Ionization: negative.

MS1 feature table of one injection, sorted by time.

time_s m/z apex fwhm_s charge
936 486.289 1.5e1 4 -
936 707.474 2.6e1 3 -
937 325.184 2.9e1 6 -
937 120.902 9.1e0 14 -
937 222.838 6.1e0 4 -
938 234.820 2.4e1 11 -
938 183.853 1.3e1 6 -
939 136.892 3.7e1 24 -
939 406.270 3.7e1 13 -
939 113.924 3.5e1 7 -
939 822.547 2.7e1 4 -
939 637.170 9.1e0 3 -
939 514.626 7.4e0 4 -
940 713.181 2.4e1 9 1
940 272.796 1.8e1 3 -
940 683.513 1.7e1 3 -
940 189.860 1.1e1 4 -
940 408.668 9.5e0 5 -
940 187.854 8.1e0 3 -
940 273.792 6.1e0 5 -
940 816.489 2.4e1 4 -
940 218.825 1.7e1 4 -
940 741.479 1.4e1 3 -
940 339.203 1.2e1 2 -
940 372.719 1.1e1 4 -
941 274.790 3.5e1 19 -
941 925.241 1.9e1 6 -
941 627.447 1.5e1 5 -
941 132.926 8.1e0 6 -
941 176.854 1.1e1 5 -
941 123.900 1.0e1 8 -
942 174.863 1.8e1 4 -
942 290.789 1.4e1 4 -
942 806.633 1.3e1 5 -
942 818.512 1.2e1 4 -
942 195.814 7.1e0 2 -
942 376.709 1.5e1 10 -
942 451.327 1.2e1 3 -
942 471.334 1.2e1 4 -
943 325.186 3.8e1 14 -
